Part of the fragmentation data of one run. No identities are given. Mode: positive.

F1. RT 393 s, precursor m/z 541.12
Mass	norm. int.
107.967	10
410.837	7
428.851	90
429.850	49
430.849	75
431.852	10
432.844	8
446.862	75
447.861	38
448.860	60
449.859	8
452.820	12
466.818	24
541.118	100

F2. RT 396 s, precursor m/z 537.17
Mass	norm. int.
107.967	13
167.055	18
282.905	9
299.060	58
300.061	16
301.059	8
410.841	13
415.036	11
428.851	100
446.862	90
464.871	18
467.801	9
485.811	12
495.793	12

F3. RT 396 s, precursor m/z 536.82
Mass	norm. int.
107.967	14
167.055	40
299.060	100
300.060	38
301.059	17
344.974	13
415.036	17
428.853	41
446.863	39
467.802	17
468.808	12
485.811	25
495.795	25
513.808	11

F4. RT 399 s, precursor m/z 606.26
Mass	norm. int.
92.046	8
107.967	6
196.082	13
238.092	14
240.085	5
240.108	100
241.112	6
261.918	4
288.920	3
319.982	3
350.890	6
512.777	3
548.791	4
566.801	12

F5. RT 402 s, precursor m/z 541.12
Mass	norm. int.
92.039	13
282.904	12
424.833	10
428.853	100
429.850	62
430.847	84
432.843	13
446.863	74
447.864	45
448.859	67
449.852	11
452.824	28
466.820	34
541.118	99

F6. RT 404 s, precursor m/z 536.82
Mass	norm. int.
107.967	16
167.055	39
299.060	100
300.061	26
301.058	15
344.975	12
359.030	7
415.035	22
416.035	13
428.850	38
446.863	35
467.805	18
485.810	19
495.794	21

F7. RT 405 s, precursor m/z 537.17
Mass	norm. int.
107.967	14
167.055	16
282.904	10
299.060	52
300.060	18
301.058	10
344.975	9
415.035	11
428.851	100
446.863	76
451.865	8
464.871	22
485.813	8
495.795	14

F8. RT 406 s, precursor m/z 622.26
Mass	norm. int.
107.967	10
256.103	100
257.107	12
288.921	12
350.892	12
389.292	7
426.012	7
428.850	28
446.862	7
487.805	7
539.768	7
541.776	10
548.927	7
550.249	6

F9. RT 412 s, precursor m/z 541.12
Mass	norm. int.
107.967	12
428.851	98
429.851	61
430.847	70
431.851	12
432.848	13
446.862	72
447.863	43
448.859	67
452.825	28
454.819	14
466.820	31
477.803	9
541.120	100

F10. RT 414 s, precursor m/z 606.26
Mass	norm. int.
92.046	9
107.967	15
238.093	36
239.096	14
240.108	100
241.111	6
350.892	15
397.886	5
496.789	14
514.798	7
524.783	6
541.775	7
548.792	24
566.798	34

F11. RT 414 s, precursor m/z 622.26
Mass	norm. int.
107.967	6
166.214	3
220.933	5
256.103	100
257.106	6
288.921	8
350.891	20
428.851	19
446.859	8
501.272	4
516.806	6
531.782	4
549.769	5

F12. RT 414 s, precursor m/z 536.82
Mass	norm. int.
91.058	12
107.967	16
167.054	36
299.060	100
300.060	30
301.059	15
359.028	13
415.033	24
428.852	36
446.863	40
467.804	13
468.812	7
485.814	13
495.798	23

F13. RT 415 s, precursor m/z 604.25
Mass	norm. int.
54.062	3
58.916	4
92.040	14
107.967	9
143.098	4
164.002	5
220.082	8
238.092	100
240.108	23
350.891	6
428.852	6
475.784	5
506.831	6

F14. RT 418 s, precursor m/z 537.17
Mass	norm. int.
107.967	17
167.055	19
282.904	11
299.060	61
300.061	13
301.058	9
410.842	10
415.033	10
428.851	100
446.863	88
464.874	20
467.802	8
485.811	14
495.794	12

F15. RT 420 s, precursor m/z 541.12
Mass	norm. int.
107.967	13
362.885	9
428.851	100
429.853	53
430.848	68
434.819	8
446.862	68
447.865	51
448.860	59
452.822	34
466.817	29
466.874	8
478.802	14
541.118	95

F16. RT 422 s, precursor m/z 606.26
Mass	norm. int.
92.046	8
107.967	14
220.081	7
238.092	66
239.095	18
240.108	100
241.111	8
350.890	26
496.788	8
524.785	8
543.764	6
548.790	21
565.738	6
566.799	34

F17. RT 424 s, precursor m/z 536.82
Mass	norm. int.
91.058	8
107.967	18
167.055	39
239.094	13
299.060	100
300.061	25
301.058	18
359.026	18
415.033	28
428.850	33
446.863	29
467.803	20
485.812	17
495.795	30

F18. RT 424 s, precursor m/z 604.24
Mass	norm. int.
92.039	9
107.967	17
157.882	5
220.084	6
227.883	5
238.092	100
239.096	7
240.109	20
346.048	5
350.892	6
428.851	6
446.862	5
465.376	5
592.970	6

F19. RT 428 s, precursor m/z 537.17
Mass	norm. int.
107.967	11
167.055	18
239.095	10
282.904	13
299.060	74
300.061	21
301.058	11
368.884	10
415.036	11
428.852	100
446.861	90
464.874	20
467.801	13
495.797	14

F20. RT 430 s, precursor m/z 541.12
Mass	norm. int.
282.903	12
370.877	9
410.843	9
428.852	84
429.853	34
430.848	61
432.843	13
446.861	62
447.859	39
448.861	55
452.828	30
454.824	11
466.820	37
541.117	100

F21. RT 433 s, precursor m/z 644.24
Mass	norm. int.
59.986	5
107.967	5
238.256	7
250.937	7
288.923	9
311.190	6
428.856	11
446.866	6
510.783	8
523.815	7
644.236	100

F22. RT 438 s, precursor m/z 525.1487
Mass	norm. int.
92.046	15
279.073	41
288.922	22
303.075	13
321.083	64
347.100	37
351.095	21
365.111	51
405.107	37
416.018	21
434.027	21
461.131	64
479.141	100
480.146	23

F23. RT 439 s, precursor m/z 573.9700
Mass	norm. int.
107.967	17
232.926	10
250.937	7
298.088	100
299.092	8
320.072	6
350.893	6
362.884	28
380.896	21
450.835	6
468.840	6
506.822	20
511.777	6
545.973	7

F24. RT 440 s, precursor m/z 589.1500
Mass	norm. int.
90.977	9
92.040	15
107.967	23
220.934	11
221.112	8
232.928	7
332.064	12
350.076	27
350.892	37
368.098	7
484.814	7
517.132	27
526.783	7
589.154	100

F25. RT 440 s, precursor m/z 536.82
Mass	norm. int.
107.967	23
167.055	33
282.904	8
299.060	100
300.062	26
301.057	8
382.039	13
415.035	21
428.852	34
446.863	25
467.799	14
485.812	8
495.796	15
506.817	14

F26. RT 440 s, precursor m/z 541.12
Mass	norm. int.
320.070	14
428.851	89
429.850	37
430.849	52
432.848	12
433.006	15
434.025	13
446.862	49
447.860	43
448.858	45
451.019	14
452.822	30
466.818	35
541.120	100

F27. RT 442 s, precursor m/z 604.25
Mass	norm. int.
107.967	2
220.082	11
238.092	100
239.096	11
240.109	16
350.891	2
428.850	6
450.030	2

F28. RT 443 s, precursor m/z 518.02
Mass	norm. int.
107.967	25
167.055	37
232.928	19
267.929	24
299.060	100
320.070	68
342.965	18
344.975	20
353.126	29
382.040	45
407.825	19
422.035	19
450.029	21
494.820	19

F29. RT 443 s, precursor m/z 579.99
Mass	norm. int.
140.068	100
388.982	8
406.990	8
421.841	7
428.852	38
434.024	15
446.861	55
464.874	7
465.992	45
466.955	42
484.002	8
505.786	6
505.983	8
506.817	7

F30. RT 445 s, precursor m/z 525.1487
Mass	norm. int.
149.011	21
279.074	49
320.072	34
321.083	55
333.084	27
347.099	47
351.094	23
365.111	53
405.105	53
416.016	47
434.026	42
461.132	68
479.141	100
480.142	22

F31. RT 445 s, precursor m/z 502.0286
Mass	norm. int.
107.967	37
220.933	26
232.927	61
250.937	43
350.892	59
398.006	25
413.978	27
416.017	90
416.836	29
431.990	70
433.006	75
434.028	100
449.999	23
451.018	73

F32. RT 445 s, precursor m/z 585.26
Mass	norm. int.
86.035	20
107.967	7
134.081	96
173.080	11
219.108	10
296.133	100
297.138	19
320.070	24
338.180	10
382.038	8
450.031	49
454.822	9
500.232	30
517.980	10

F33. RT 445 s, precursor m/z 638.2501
Mass	norm. int.
156.051	10
210.061	7
254.087	64
255.090	7
272.097	100
272.127	3
273.101	12
434.150	6
547.949	2

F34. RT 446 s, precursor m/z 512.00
Mass	norm. int.
107.967	41
220.932	9
398.007	18
398.834	20
416.016	69
416.845	29
426.831	11
434.025	95
435.028	10
444.836	36
456.011	10
465.993	100
466.997	11
484.003	27

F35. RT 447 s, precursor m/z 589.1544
Mass	norm. int.
107.967	2
314.055	5
332.064	36
333.067	4
350.074	31
350.893	2
351.077	2
355.079	2
439.099	2
451.099	6
499.123	5
517.131	31
518.135	7
589.153	100

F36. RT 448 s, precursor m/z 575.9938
Mass	norm. int.
288.922	7
298.088	100
299.091	75
300.095	21
318.075	7
320.071	8
336.086	27
486.095	11
506.822	22
511.975	34
517.975	9
529.988	61
530.990	10
557.985	7

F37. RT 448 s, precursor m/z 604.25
Mass	norm. int.
220.082	12
238.092	100
239.096	12
240.108	12
320.070	2
450.024	2

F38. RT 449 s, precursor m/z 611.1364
Mass	norm. int.
91.057	4
92.039	5
140.068	3
167.055	4
219.053	3
239.094	9
285.008	3
299.061	8
320.070	4
355.067	21
356.069	8
357.067	3
566.783	3
611.135	100

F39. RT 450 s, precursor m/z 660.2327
Mass	norm. int.
110.110	6
163.107	24
207.097	22
250.033	5
320.070	24
325.158	10
545.976	12
617.222	24
660.229	100

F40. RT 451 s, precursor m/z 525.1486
Mass	norm. int.
247.048	19
279.074	49
320.070	30
321.084	61
333.083	23
347.099	49
351.096	18
365.110	51
405.104	42
416.016	57
434.026	67
461.132	74
479.141	100
480.145	23

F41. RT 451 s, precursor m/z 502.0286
Mass	norm. int.
107.967	11
232.927	20
250.937	17
350.891	16
398.002	24
413.977	29
414.994	22
416.016	87
431.988	65
433.005	91
434.027	100
450.000	14
451.016	59
457.043	12

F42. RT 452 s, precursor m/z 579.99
Mass	norm. int.
140.068	100
141.071	3
320.071	3
416.016	4
428.851	12
434.026	4
446.860	9
465.994	19
466.959	6
484.003	7
486.092	7
487.099	3
504.101	3
505.983	5

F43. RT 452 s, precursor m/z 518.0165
Mass	norm. int.
138.054	21
167.055	20
299.060	58
320.070	100
342.964	24
382.040	87
400.052	36
404.023	37
422.034	25
431.988	20
433.006	28
450.030	42
451.023	23
470.129	29

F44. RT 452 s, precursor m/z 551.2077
Mass	norm. int.
126.055	14
138.054	85
139.058	6
144.065	14
168.065	73
169.069	8
186.075	99
187.079	8
276.107	100
277.110	11
382.040	13
444.049	6
465.994	7
506.818	7

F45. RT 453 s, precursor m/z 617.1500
Mass	norm. int.
138.054	8
320.070	100
321.074	13
379.131	3
511.975	20
512.975	3
517.978	3
529.987	41
530.986	9
539.969	6
547.988	3
557.980	12
575.996	5
617.143	7

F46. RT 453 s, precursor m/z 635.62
Mass	norm. int.
97.028	6
138.054	24
320.070	20
382.042	6
411.117	8
467.018	17
481.184	8
494.817	16
544.953	6
549.086	21
566.784	8
589.153	100
589.954	6
590.162	29

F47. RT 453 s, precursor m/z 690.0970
Mass	norm. int.
138.055	3
260.252	3
298.089	6
320.069	13
442.029	5
524.158	4
590.154	4
626.995	4
627.099	100
628.102	24

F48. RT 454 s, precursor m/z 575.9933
Mass	norm. int.
138.055	6
298.088	100
299.092	87
300.094	21
318.075	11
320.070	7
336.086	26
390.094	5
486.094	5
506.821	6
511.975	12
529.988	23
530.989	6
574.177	5

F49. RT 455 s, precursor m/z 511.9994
Mass	norm. int.
107.967	13
138.054	11
398.004	15
416.015	69
416.843	15
417.018	10
434.026	85
435.028	15
437.997	16
444.837	11
456.008	14
465.992	100
466.996	17
484.004	35

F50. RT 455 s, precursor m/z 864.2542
Mass	norm. int.
92.039	5
107.967	3
157.082	3
208.994	3
230.254	3
320.070	12
456.806	2
517.130	4
517.801	3
589.152	100
590.156	25

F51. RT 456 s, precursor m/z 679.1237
Mass	norm. int.
61.926	4
107.968	5
143.938	5
320.070	44
489.354	6
506.826	8
535.075	5
547.193	6
549.089	6
611.135	100
612.134	24
633.110	21

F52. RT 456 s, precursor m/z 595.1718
Mass	norm. int.
320.070	100
321.074	10
355.067	2
434.028	2
465.993	13
484.003	8
486.094	7
498.973	2
504.106	4
508.958	7
526.970	9
529.988	2
549.086	3

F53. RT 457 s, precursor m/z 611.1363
Mass	norm. int.
91.058	9
92.040	5
140.068	4
239.094	9
285.008	5
299.060	10
355.068	28
356.071	5
463.175	5
479.140	3
480.144	3
566.779	3
593.124	3
611.134	100

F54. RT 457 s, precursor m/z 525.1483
Mass	norm. int.
149.012	21
247.048	16
279.074	58
303.074	18
321.084	62
333.084	19
347.100	48
351.095	23
365.110	52
405.105	52
461.131	68
462.135	15
479.142	100
480.145	21

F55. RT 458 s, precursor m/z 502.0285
Mass	norm. int.
90.977	19
220.934	23
232.928	43
250.938	32
350.889	40
398.006	32
413.978	29
414.993	24
416.017	88
416.840	28
431.989	59
433.005	86
434.027	100
451.017	65

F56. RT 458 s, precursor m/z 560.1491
Mass	norm. int.
149.011	12
247.047	11
279.073	38
303.074	10
321.084	48
347.100	48
365.110	57
405.106	54
423.115	11
451.016	9
461.130	10
479.142	100
480.146	25
542.136	22

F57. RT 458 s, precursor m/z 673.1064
Mass	norm. int.
54.036	6
92.039	17
240.108	8
393.937	7
442.031	10
538.379	8
596.403	8
627.099	100
628.101	35

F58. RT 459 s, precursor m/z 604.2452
Mass	norm. int.
220.082	13
238.092	100
239.096	10
240.108	13

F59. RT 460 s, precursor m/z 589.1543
Mass	norm. int.
92.046	11
107.967	6
220.935	6
250.939	5
282.905	5
314.052	5
332.064	24
350.074	19
350.892	18
404.083	5
461.822	4
499.119	5
517.132	29
589.152	100

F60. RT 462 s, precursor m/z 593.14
Mass	norm. int.
92.046	7
107.967	7
343.065	6
355.069	21
387.093	16
405.106	6
427.088	8
463.178	14
473.084	6
479.141	23
483.113	18
501.124	100
502.127	28
547.127	35

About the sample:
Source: Nostoc punctiforme
Mass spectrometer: Q Exactive
Preparation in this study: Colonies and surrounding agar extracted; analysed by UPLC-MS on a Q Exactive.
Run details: strain: ATCC 29133 (PCC 73102); genotype: wild type; extract: colony and surrounding agar
Data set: Nostoc punctiforme ATCC 29133
Accession: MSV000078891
